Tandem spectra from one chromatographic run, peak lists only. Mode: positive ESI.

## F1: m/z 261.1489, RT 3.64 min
dominant:
86.0977
major:
132.1039
minor:
60.0455, 84.0457, 261.1489
trace:
56.0507, 69.0709, 102.0566, 130.0519, 142.0524, 198.1150, 201.1268, 244.1210

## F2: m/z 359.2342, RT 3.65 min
dominant:
86.0977
minor:
70.0662, 72.0819, 83.0615, 84.0456, 120.0825, 131.1199, 183.1157, 228.1375, 242.1535
trace:
69.0709, 84.0821, 87.1012, 101.0725, 116.0721, 118.0880, 121.0857, 132.1037, 138.0935, 155.1212, 159.0953, 166.0894, 175.1208, 182.1316, 191.1205, 196.1470, 197.1312, 200.1428, 208.0995, 214.1586, 225.1252, 229.1224, 246.1484, 255.1505, 341.2233, 359.2336

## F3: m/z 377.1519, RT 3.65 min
dominant:
377.1507
major:
243.0910
minor:
69.0346, 70.0662, 86.0976, 172.0895, 216.0803
trace:
53.0397, 56.0506, 57.0347, 61.0294, 71.0136, 71.0502, 72.0818, 73.0294, 74.0611, 75.0452, 81.0346, 84.0454, 88.0409, 99.0456, 101.0726, 104.0542, 120.0824, 130.0669, 173.1312, 198.0691, 200.0858, 200.1422, 201.1266, 215.1422, 218.0960, 228.1362, 234.1255, 262.1232, 359.1370

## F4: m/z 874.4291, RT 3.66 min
dominant:
70.0662, 102.0565
major:
60.0455, 84.0456, 86.0977, 157.0632, 230.1167, 546.2488, 645.3177
minor:
72.0819, 129.0680, 130.0516, 147.0788, 175.0738, 199.0744, 213.0898, 217.0854, 241.0851, 259.0960, 286.1071, 329.1866, 433.1633, 627.3075
trace:
133.0626, 171.0788, 189.0903, 197.1317, 215.1417, 231.0997, 243.1378, 304.1186, 346.1297, 415.1529, 528.2368, 532.2332, 617.3236

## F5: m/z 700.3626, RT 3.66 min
dominant:
70.0662, 230.1169
major:
86.0977
minor:
72.0819, 84.0457, 102.0565, 213.0905, 231.1008, 241.0858, 259.0959, 372.1814, 471.2513
trace:
69.0709, 74.0613, 84.0819, 97.0211, 110.0729, 129.0676, 133.0631, 167.0845, 168.0684, 195.0795, 326.1739, 329.1858, 354.1715, 425.2461, 443.2564, 698.2654

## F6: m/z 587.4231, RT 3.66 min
dominant:
86.0977, 187.1470, 587.4218
major:
215.1422
minor:
70.0662, 74.0611, 84.0821, 101.0725, 129.1041, 130.0882, 147.1152, 260.2005, 328.2280
trace:
56.0505, 58.0662, 69.0710, 72.0819, 84.0458, 142.1248, 143.1201, 199.1835, 373.2875, 441.3157

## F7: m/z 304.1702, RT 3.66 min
dominant:
72.0819
major:
121.0303, 188.0734, 197.0840, 205.1002
minor:
55.0553, 132.0827, 144.0831, 146.0622, 159.0941, 287.1432, 304.1700
trace:
57.0585, 69.0711, 70.0662, 86.0972, 113.0613, 118.0671, 127.0880, 130.0671, 142.0676, 153.0927, 170.0624

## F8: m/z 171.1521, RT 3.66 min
dominant:
72.0455, 89.0723, 171.1517
minor:
55.0554, 83.0868, 86.0977
trace:
69.0710, 72.0818, 89.9412, 93.0713, 100.1128, 107.9518, 111.0458, 111.0820, 125.0986, 130.9680, 143.1192, 148.9791

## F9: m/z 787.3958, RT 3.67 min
dominant:
70.0662, 230.1169
major:
102.0565, 189.0898, 217.0850, 459.2154, 558.2849
minor:
60.0455, 72.0819, 84.0457, 86.0978, 126.0570, 154.0524, 171.0792, 346.1291, 445.1983, 530.2909
trace:
56.0504, 85.0296, 87.0567, 98.0615, 133.0625, 144.0676, 172.0631, 197.1314, 199.0744, 213.0899, 215.1424, 241.0855, 243.1374, 328.1180, 329.1869, 431.2189, 441.2038, 485.2693, 540.2761

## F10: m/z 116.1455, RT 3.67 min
dominant:
116.1452
major:
74.0975
minor:
70.0662
trace:
72.0819, 98.0981

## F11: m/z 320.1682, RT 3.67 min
dominant:
86.0977, 143.1201
major:
70.0662, 150.0607
minor:
56.0506, 104.0545, 116.0724, 120.0825, 127.0888, 133.0340, 155.0840, 171.1154
trace:
55.0553, 61.0117, 72.0817, 84.0820, 93.0711, 107.0506, 107.0870, 121.0667, 123.8621, 126.0243, 138.9963, 159.1156, 160.1184, 166.0887, 177.1054, 263.1421, 280.9096, 302.0721

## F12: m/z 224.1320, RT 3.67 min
dominant:
224.1314
major:
93.0713, 165.0573
minor:
58.0661, 79.0554, 91.0556, 121.0666
trace:
53.0397, 60.0818, 82.1025, 95.0506, 97.0208, 103.0558, 105.0463, 119.0509, 155.9770, 164.0736, 177.9586, 200.9753

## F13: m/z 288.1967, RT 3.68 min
dominant:
72.0819, 129.1043
major:
86.0977, 157.0997
minor:
132.1039, 143.1201, 171.1155
trace:
55.0553, 118.0882, 189.1264

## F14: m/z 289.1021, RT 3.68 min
dominant:
289.1015
major:
72.0819
minor:
86.0977, 129.1043, 157.0996
trace:
55.0553, 65.0397, 73.0852, 87.1010, 118.0882, 120.0829, 130.1079, 132.1040, 143.1203, 144.1238, 158.1041, 167.0628, 171.1155, 189.1265, 197.0738, 213.0691, 243.0958, 246.0946, 261.1058, 262.0896, 271.0913, 272.0747

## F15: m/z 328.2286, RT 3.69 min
dominant:
70.0663
major:
86.0978
minor:
72.0819, 116.0725, 183.1520, 215.1422, 229.1578, 328.2281
trace:
55.0553, 69.0712, 169.1358, 185.1676, 197.1319, 211.1477, 213.1628

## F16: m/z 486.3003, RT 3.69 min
dominant:
70.0662, 215.1423
major:
86.0977
minor:
157.0996, 302.1756
trace:
60.0455, 72.0819, 84.0821, 157.1360, 167.0843, 169.1362, 185.0952, 185.1313, 199.1835, 272.1638, 284.1643, 468.2888, 486.2982

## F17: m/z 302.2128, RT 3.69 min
dominant:
72.0819
major:
86.0977, 143.1201, 171.1153
minor:
157.1357, 185.1314
trace:
55.0553, 70.0663, 118.0882, 132.1039, 189.1266

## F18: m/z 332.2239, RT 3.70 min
dominant:
173.1311
major:
72.0819, 74.0611, 86.0976, 201.1264
minor:
101.0725, 128.1088, 187.1469, 203.1311, 215.1425, 259.1949
trace:
55.0553, 56.0506, 57.0710, 58.0662, 69.0709, 70.0662, 81.0711, 84.0457, 84.0822, 93.0712, 95.0867, 97.1028, 110.0980, 116.0722, 120.0820, 121.1031, 129.1042, 132.1040, 139.1137, 142.1249, 155.1199, 183.1148, 219.1376, 231.1727, 315.2566

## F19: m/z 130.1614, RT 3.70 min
dominant:
130.1611
major:
88.1134
minor:
74.0248
trace:
57.0710, 67.0554, 71.9303, 74.0975, 78.0000, 84.0458, 84.0821, 85.0661, 86.0975, 87.0054, 102.0929, 112.0776, 113.9653

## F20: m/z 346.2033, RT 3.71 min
dominant:
72.0819, 86.0977
major:
201.1264
minor:
70.0662, 132.1037, 187.1106, 215.1060, 229.1218, 247.1331
trace:
55.0554, 56.9083, 73.0852, 82.0664, 84.0457, 88.0407, 96.0824, 98.0251, 116.0720, 118.0877, 120.0826, 124.0777, 127.0885, 134.0826, 138.0943, 141.1044, 142.0881, 143.1199, 156.1045, 169.0998, 183.1155, 185.1675, 186.1266, 187.1274, 199.1831, 214.1227, 215.1252

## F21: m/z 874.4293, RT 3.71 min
dominant:
70.0663, 102.0565
major:
84.0457, 86.0977, 230.1171, 546.2472, 645.3192
minor:
60.0454, 72.0818, 129.0678, 130.0520, 147.0790, 157.0634, 213.0897, 215.1426, 217.0851, 241.0853, 259.0965, 286.1079, 433.1611, 627.3022
trace:
175.0744, 189.0894, 197.1317, 199.0742, 243.1376, 304.1181, 329.1848, 342.2057, 415.1524, 510.2328, 518.2554, 528.2407, 532.4756, 704.8691, 765.4297

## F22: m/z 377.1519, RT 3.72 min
dominant:
377.1508
major:
243.0909
minor:
69.0346, 70.0662, 86.0978, 120.0824, 172.0896, 216.0799
trace:
53.0395, 56.0505, 57.0347, 61.0118, 61.0295, 72.0821, 74.0609, 75.9540, 84.0820, 102.0930, 104.0542, 116.0725, 130.0676, 170.0958, 173.1307, 175.0896, 179.0361, 190.1005, 198.0686, 200.0860, 218.0989, 234.1270, 263.1441

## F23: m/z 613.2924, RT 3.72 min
dominant:
462.2740
major:
70.0663, 126.0240, 480.2851, 498.2958
minor:
86.0977, 199.1511, 208.0668, 209.1351, 227.1460, 319.2459, 337.2568, 516.3064
trace:
72.0818, 81.0711, 84.0458, 85.0662, 93.0712, 95.0871, 105.0716, 107.0873, 110.0729, 119.0873, 131.0867, 136.0779, 143.0883, 145.1028, 157.1038, 159.1193, 171.1186, 175.1152, 211.1503, 213.1681, 215.1432, 225.1667, 227.1827

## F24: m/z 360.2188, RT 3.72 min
dominant:
70.0662, 86.0977
major:
72.0819
minor:
84.0456, 102.0563, 116.0723, 118.0877, 120.0828, 201.1260, 213.1271, 215.1426, 229.1213, 243.1374, 245.1321
trace:
55.0552, 56.0506, 67.0553, 69.0711, 85.0295, 87.1013, 91.0552, 109.1028, 129.0676, 132.1039, 146.1205, 183.1156, 183.1516, 197.1315, 199.1842, 211.1107, 211.1475, 217.1373, 225.1266, 228.1375

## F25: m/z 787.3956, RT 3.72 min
dominant:
70.0663
major:
86.0977, 102.0565, 189.0900, 217.0851, 230.1171, 459.2153, 558.2855
minor:
60.0455, 72.0820, 84.0457, 126.0568, 154.0524, 171.0790, 215.1424, 346.1285
trace:
53.9719, 84.0817, 87.0567, 107.9653, 113.1153, 130.0513, 144.0676, 182.0590, 197.1315, 213.0908, 243.1368, 259.0971, 399.9631, 441.2013, 482.7626, 512.2803, 530.2875, 540.2771, 573.9374

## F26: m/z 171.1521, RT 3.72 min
dominant:
72.0455, 89.0723, 171.1518
major:
83.0868
minor:
55.0554, 148.9790
trace:
64.9702, 72.0818, 79.0555, 86.0976, 89.9412, 107.0875, 111.0458, 111.0820, 130.9684, 159.1546

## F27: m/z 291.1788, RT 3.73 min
dominant:
132.0862
major:
84.0821
minor:
61.0117, 291.1783

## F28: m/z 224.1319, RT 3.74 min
dominant:
224.1315
major:
93.0713, 165.0572
minor:
58.0662, 79.0554, 91.0556, 121.0667
trace:
60.0818, 95.0506, 95.8694, 103.0555, 105.0463, 113.9653, 119.0514, 126.0242, 150.0287, 155.9770, 159.9719, 164.0733, 200.9753, 209.1649

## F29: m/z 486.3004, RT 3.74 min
dominant:
70.0662
major:
86.0978, 215.1423
minor:
157.0997, 302.1753
trace:
60.0455, 72.0820, 157.1358, 167.0843, 169.1363, 185.0949, 185.1310, 272.1647, 284.1646, 468.2900, 486.3004

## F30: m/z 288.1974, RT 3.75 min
dominant:
72.0819, 86.0977, 129.1042
major:
143.1202, 157.0996
minor:
132.1041, 171.1155
trace:
55.0553, 70.0662, 75.0564, 118.0879, 120.0824, 135.0824, 163.0778, 189.1265, 224.1673

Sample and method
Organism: Mus musculus
Instrument: Q Exactive
Dataset: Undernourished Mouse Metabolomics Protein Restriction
